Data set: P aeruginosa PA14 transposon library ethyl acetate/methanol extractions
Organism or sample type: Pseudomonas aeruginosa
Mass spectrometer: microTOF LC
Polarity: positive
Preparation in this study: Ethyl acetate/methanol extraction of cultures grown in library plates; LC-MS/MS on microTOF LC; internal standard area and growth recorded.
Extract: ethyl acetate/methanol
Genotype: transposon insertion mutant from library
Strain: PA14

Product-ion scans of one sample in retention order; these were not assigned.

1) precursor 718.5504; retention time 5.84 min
93.0693|11,107.0886|7,109.0965|9,149.1350|13,165.1582|9,237.2098|7,247.2386|9,265.2544|12,577.5257|100,578.5251|48

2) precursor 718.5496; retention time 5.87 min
71.0840|10,85.1002|9,111.1162|8,193.0744|8,239.2327|12,265.2438|13,294.1989|9,577.5261|100,578.5178|35,579.5222|19

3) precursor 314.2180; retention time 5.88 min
135.1194|38,172.0771|43,174.0403|39,175.0582|40,184.7868|49,188.0678|100,270.1876|42,296.3270|62,297.3230|39,312.1992|46

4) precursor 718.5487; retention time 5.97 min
95.0845|13,239.2340|11,265.2522|24,282.2848|9,308.2973|10,359.1752|10,517.9913|9,577.5181|100,578.5245|55,579.5168|14

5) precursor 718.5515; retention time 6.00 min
109.1031|8,123.1103|7,239.2336|6,265.2482|16,282.2821|18,575.5129|7,576.5092|7,577.5186|100,578.5294|29,579.5219|20

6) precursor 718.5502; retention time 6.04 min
165.1667|7,239.2345|7,265.2608|13,267.2834|6,313.2740|13,339.2939|10,575.5036|8,576.5005|8,577.5156|100,578.5251|32

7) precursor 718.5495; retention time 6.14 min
151.1502|11,196.1781|11,239.2301|12,265.2538|22,308.2957|13,313.2742|20,575.5096|9,577.5157|100,578.5231|39,579.5385|11

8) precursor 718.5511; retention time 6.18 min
239.2363|27,265.2494|14,308.2927|7,313.2796|9,339.2948|10,575.5038|13,576.5120|8,577.5189|100,578.5236|32,579.5247|16

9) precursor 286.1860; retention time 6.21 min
147.0717|12,159.0638|9,174.0584|8,175.0621|59,184.0792|12,186.0562|87,187.0582|7,188.0732|15,198.0931|9,286.1827|100

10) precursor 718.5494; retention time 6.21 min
81.0702|10,111.1163|10,239.2414|17,247.2386|13,280.2648|9,339.2936|12,575.4941|9,577.5172|100,578.5178|43,579.5242|13

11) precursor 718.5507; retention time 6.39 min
239.2405|13,265.2533|14,282.2787|13,308.3048|11,339.2902|6,575.5073|15,577.5200|100,578.5263|42,579.5253|13,580.5193|6

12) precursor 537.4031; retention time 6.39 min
225.0784|15,492.3226|7,496.2862|15,537.3975|100

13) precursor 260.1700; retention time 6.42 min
130.0629|14,146.0609|12,147.0666|23,162.0521|12,175.0631|70,176.0633|25,186.0588|13,188.0701|12,200.1077|11,260.1666|100

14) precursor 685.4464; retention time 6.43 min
168.0047|89,399.2794|100,401.2943|56,408.2447|67,429.1107|97,522.3826|72,665.4339|72

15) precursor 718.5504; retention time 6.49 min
83.0838|8,239.2341|10,265.2577|7,308.2948|13,313.2778|15,575.4973|10,576.5014|10,577.5192|100,578.5219|34,579.5227|10

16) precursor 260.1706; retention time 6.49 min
130.0627|12,131.0678|11,146.0607|14,147.0665|17,172.0706|19,175.0627|100,186.0558|32,188.0730|13,189.0741|9,258.1501|30

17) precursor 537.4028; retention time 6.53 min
369.2115|6,406.3028|7,496.2858|13,497.3086|9,537.3968|100

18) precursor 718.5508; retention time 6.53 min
83.0840|9,149.1375|7,265.2536|11,282.2896|7,308.3004|9,313.2721|12,575.5092|14,577.5190|100,578.5228|53,579.5206|9

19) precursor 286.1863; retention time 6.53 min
159.0653|8,175.0625|71,176.0697|18,186.0575|58,187.0657|11,188.0740|11,200.0692|11,216.0950|8,284.2972|12,286.1823|100

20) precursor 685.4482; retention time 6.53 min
300.1881|54,301.2161|57,327.9700|63,361.3011|100,523.4910|54,552.3153|74

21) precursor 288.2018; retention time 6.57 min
146.0543|17,147.0643|15,159.0785|21,175.0630|59,176.0682|13,186.0563|51,187.0644|28,188.0786|10,202.0785|9,286.1843|100

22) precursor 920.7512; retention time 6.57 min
260.1659|44,360.3238|22,361.3324|6,406.3259|100,407.3304|49,537.3970|17,538.3963|13,539.4018|7,568.3897|6,615.6930|7

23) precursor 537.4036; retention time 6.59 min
197.9854|5,233.1532|5,249.1666|5,370.2159|6,535.3107|7,537.3997|100

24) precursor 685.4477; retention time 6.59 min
386.1306|9,465.2810|11,547.4867|9,665.4502|7,682.5703|5,685.4379|100

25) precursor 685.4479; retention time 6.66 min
89.0612|79,237.2097|68,347.3041|71,397.2692|74,552.3442|71,608.1075|79,648.8328|59,681.5112|88,683.4829|100

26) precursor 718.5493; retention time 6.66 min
121.0930|6,260.1718|7,265.2513|15,282.2778|6,311.2540|7,339.2898|11,575.5068|9,576.5095|11,577.5185|100,578.5206|30

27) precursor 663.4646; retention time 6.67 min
281.1510|9,383.1398|24,384.1461|8,439.2030|28,495.2653|100,496.2704|16,551.3253|35,552.3221|19,607.3911|22,608.3863|10

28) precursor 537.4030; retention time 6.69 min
145.0072|3,260.1408|3,339.2147|4,340.3074|3,370.2085|3,537.3956|100

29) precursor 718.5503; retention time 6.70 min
239.2398|12,247.2483|8,265.2524|13,282.2862|7,339.2953|8,575.5125|11,576.5057|5,577.5195|100,578.5300|23,579.5269|9

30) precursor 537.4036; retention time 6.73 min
280.1687|43,358.3065|25,369.2132|100,431.3447|35,514.3282|43,534.3228|29
